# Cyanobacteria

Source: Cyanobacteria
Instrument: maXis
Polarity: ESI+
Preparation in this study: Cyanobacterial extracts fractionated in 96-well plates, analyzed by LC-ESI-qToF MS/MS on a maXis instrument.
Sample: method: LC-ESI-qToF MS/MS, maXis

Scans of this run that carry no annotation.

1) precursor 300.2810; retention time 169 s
strong (>30%): 300.2785
medium (5-30%): 298.1294 286.1805 282.9979 258.2530 257.2479 243.0821 240.9891 225.1160 211.1061 185.1396 173.1366 171.1262 162.9732 159.1194 154.1309 154.0618 153.0482 140.1460 98.9855 79.0219 65.9450

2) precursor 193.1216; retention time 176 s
strong (>30%): 193.1192
medium (5-30%): 189.9826 176.0712 170.9856 168.9800 167.9778 165.9643 164.0802 162.0522 150.9958 145.0411 139.1136 139.0549 135.0663 133.1000 123.0159 121.1057 120.0825 119.0845 105.9527 104.9329 98.0059

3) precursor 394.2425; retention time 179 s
strong (>30%): 394.2418 392.2244 376.2321
medium (5-30%): 391.1686 378.2235 377.2430 375.2286 374.2178 325.2033 300.0913 274.0344 235.1552 227.1432 213.0450 195.1294 193.1218 147.1131 137.0403 131.0903 119.0888 111.0791 99.0093

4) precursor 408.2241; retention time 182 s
strong (>30%): 408.2197 278.1199
medium (5-30%): 406.2519 406.2055 393.2342 392.2246 391.2056 390.2021 376.1983 374.1767 279.1343 278.1590 277.1396 195.1048 181.0878 166.0657 157.0640 126.0353 119.0814 114.0369 111.0811 97.0096

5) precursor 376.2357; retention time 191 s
strong (>30%): 358.2198
medium (5-30%): 374.2513 370.7166 359.2238 341.9470 330.2326 326.1914 320.1273 314.1628 274.1596 216.1147 208.0785 198.1270 170.0969 145.1004 144.9645 133.0817 131.1085 129.0754
weak (<5%): 193.1032 189.0813 175.0667

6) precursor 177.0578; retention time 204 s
strong (>30%): 149.0229
medium (5-30%): 177.0542 159.1193 156.9702 150.0271 149.0578 148.0645 137.0160 121.0267 101.0048
weak (<5%): 158.1185 157.0201 151.0261 135.1056 133.0341 113.9625 107.0452 106.9916 105.0715 98.9954 98.9201 70.0787

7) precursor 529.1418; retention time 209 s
strong (>30%): 325.0581 307.0485
medium (5-30%): 529.1387 412.6708 393.0545 327.0697 326.0639 309.2017 308.0534 297.1817 270.0343 269.0340 246.0792 243.0559 238.1031 234.0152 233.0131 225.0432 215.0364 208.0331 207.0323 189.0198

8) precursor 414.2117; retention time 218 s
strong (>30%): 414.2060
medium (5-30%): 397.2049 396.1967 391.1804 333.1444 329.0944 294.8638 262.9674 254.1232 245.0875 222.1269 205.0835 200.1180 193.1225 187.0752 153.1221 137.1000 132.1016 130.0692 109.0996 107.0885 95.0516

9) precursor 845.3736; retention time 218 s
strong (>30%): 456.1444 454.1430 375.0848 373.0918
medium (5-30%): 455.1522 438.1339 437.1386 436.1328 374.0845 357.0771 355.0758 341.0990 341.0625 340.0727 339.1008 337.0735 321.0894 291.0687 289.0664 257.0609 233.0647 227.0118

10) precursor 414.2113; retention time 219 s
strong (>30%): 414.2057
medium (5-30%): 410.2487 397.1944 396.1985 358.1834 334.9177 333.1428 332.1265 328.1707 319.2269 312.1307 302.1355 282.1782 272.1958 253.0995 223.1394 219.0900 207.0946 181.1563 175.1456 165.1295 154.0864

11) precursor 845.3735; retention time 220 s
strong (>30%): 456.1429 455.1550 454.1449 436.1353 373.0880 355.0753
medium (5-30%): 439.1375 438.1390 437.1400 375.0867 357.0760 341.0579 339.1014 337.0617 323.0954 323.0534 321.0878 307.0387 295.0756 218.9915 203.0110 201.0333

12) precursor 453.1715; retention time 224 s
strong (>30%): 453.1674
medium (5-30%): 413.2684 397.2773 393.0366 382.9391 375.1284 373.0961 322.1709 316.9238 245.0745 239.1548 236.0748 218.0685 208.1414 189.0594 188.1084 181.0172 178.8869 175.1141 169.0526 151.0753 150.0350

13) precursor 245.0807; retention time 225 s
strong (>30%): 245.0778
medium (5-30%): 243.1367 233.1091 230.8903 221.1109 207.0004 205.1207 203.1020 185.1072 184.8474 178.0521 174.0938 169.0474 168.9181 167.0713 159.1195 158.1195 153.1291 153.0188 136.9790 111.1379 105.0676

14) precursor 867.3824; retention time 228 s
strong (>30%): 454.1691 453.1656
medium (5-30%): 456.1680 455.1636
weak (<5%): 786.8672 568.9427 554.3181 479.8529 475.0045 472.8254 471.2862 467.8578 454.6811 453.2607 453.0658 438.1932 437.1979 427.2290 311.9055 307.0358 232.9842 93.0540

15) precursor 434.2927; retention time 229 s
strong (>30%): 431.2861 415.2194 409.0562 401.2202 393.1347 356.9001 355.1110 348.8925 347.1142 313.0242 303.1185 281.1396 280.1259 277.1130 269.1638 221.0573 177.1236 169.1015 159.1192 135.0785 119.0855 111.0412

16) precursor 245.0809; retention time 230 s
strong (>30%): 245.0782
medium (5-30%): 243.1319 239.2406 238.1185 236.0929 204.1070 203.1032 201.0197 198.1381 185.1395 185.0014 180.0251 175.0744 169.0528 160.9950 147.0372 146.9963 142.0464 135.0848 134.0621 131.0879 129.0747

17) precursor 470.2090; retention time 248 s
strong (>30%): 440.2006 436.2056 425.0310 406.1913 392.2218 375.8372 375.2357 362.2471 340.1059 314.8858 293.1504 250.0816 218.1003 187.1022 179.0763 178.0614 151.0426 149.1002 137.0276 135.0014 134.0228 132.0945

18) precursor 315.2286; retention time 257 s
strong (>30%): 315.2257
medium (5-30%): 313.2084 313.1373 281.0424 276.8976 273.1419 269.1931 263.2349 259.0799 254.1577 246.1132 238.9788 235.1296 226.0320 199.1560 183.0494 168.9565 161.0984 148.0620 133.1005 133.0822 129.0625

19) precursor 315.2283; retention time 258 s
strong (>30%): 315.2254
medium (5-30%): 313.2067 297.2604 285.1577 257.9728 257.0615 235.1324 230.0922 207.1016 192.1086 176.9303 97.0997
weak (<5%): 269.1605 253.1626 240.1525 233.1208 221.1490 198.1295 177.0998 165.1315 147.0974 139.1087

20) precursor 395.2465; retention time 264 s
strong (>30%): 395.2411
medium (5-30%): 393.2068 377.2315 358.2221 320.0124 309.1706 291.1619 256.9346 244.0691 243.1280 231.1375 229.0757 211.0941 211.0304 140.0513 129.0518
weak (<5%): 391.1438 340.0567 233.1508 216.1432 213.1083 152.0523

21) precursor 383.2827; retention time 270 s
strong (>30%): 381.2539 307.1877 285.0991 283.0987
medium (5-30%): 381.1021 365.1906 352.1545 325.9087 316.2595 311.1241 305.2411 304.1607 303.1585 284.1188 280.1744 220.9397 217.1971 207.1335 191.1407 171.0064 167.1290 166.0966

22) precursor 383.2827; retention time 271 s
strong (>30%): 283.0955
medium (5-30%): 381.2585 367.2014 339.1783 324.8857 324.2476 310.0686 274.0888 273.1144 267.0763 259.1396 242.0920 238.0988 224.0905 222.9807 191.0803 189.0883 176.1178 175.1525 172.1159 163.1120 143.0888

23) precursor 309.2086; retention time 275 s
strong (>30%): 194.1266 121.0622
medium (5-30%): 307.1572 292.1981 291.1903 289.0548 264.2264 261.0818 254.0555 249.1816 249.1470 235.1314 233.1870 231.1432 223.9240 223.1322 209.1174 205.0940 196.1363 183.0731 166.0980 145.1052

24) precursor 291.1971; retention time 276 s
strong (>30%): 291.1928
medium (5-30%): 289.1237 288.1758 275.1346 271.1975 253.2188 247.8640 206.9249 201.0923 188.1812 160.1336 149.0633 143.8733 142.1218 137.0598 135.1213 134.0662 127.1102 126.0020 116.1072
weak (<5%): 273.2182

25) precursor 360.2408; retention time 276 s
strong (>30%): 360.2355
medium (5-30%): 341.1914 341.1179 327.1895 326.1932 321.0915 285.1837 260.1355 227.1037 201.0444 201.0162 190.8825 173.0050 167.0755 148.1148 145.1004 140.0511 131.0988 114.0365 112.0181
weak (<5%): 237.9702 235.1176

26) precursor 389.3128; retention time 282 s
strong (>30%): 309.2057
medium (5-30%): 389.3093 331.1835 313.1894 310.2065 291.1867 236.1317 235.1303 195.0929 165.0521 149.0269
weak (<5%): 386.2310 362.2042 260.1725 245.1549 243.1492 227.0916 223.1057 204.0805 179.1442 122.0702 121.0646

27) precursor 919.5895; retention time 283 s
strong (>30%): 789.9868 651.2930 639.3805 634.3831 633.3591 615.3484 598.3509 565.9614 533.2761 530.2836 508.2998 505.3116 499.1926 433.1877 423.6808 403.1954 402.8598 341.1508 331.1864 279.0883 257.1064 199.0178

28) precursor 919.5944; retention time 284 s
strong (>30%): 634.3676 633.3660 461.2191 257.1094
medium (5-30%): 874.4951 764.2744 677.9836 630.2208 565.9745 543.9767 529.2774 462.2123 387.1815 347.1451 332.6581 313.1722 306.9402 277.0720 229.1142 215.1373 193.0135 173.0152

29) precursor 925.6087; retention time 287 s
strong (>30%): 923.0138 922.0060
medium (5-30%): 924.0220 923.0866 921.5273 789.9847 640.3829 639.4824 639.3798 628.9979 566.3275 513.2061 464.2982 375.1993 331.1831 313.1783 257.1163 247.0934 227.0764 205.0880 184.1218 174.0008

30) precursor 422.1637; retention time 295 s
strong (>30%): 422.1580 341.0977
medium (5-30%): 420.2102 343.0978 342.0987 307.1100 296.1486 295.0059 294.1172 288.0911 263.0868 253.0698 223.0076 204.0919 197.0434 193.0634 187.0362 182.0662 179.0812 171.1175 167.1475 156.0484
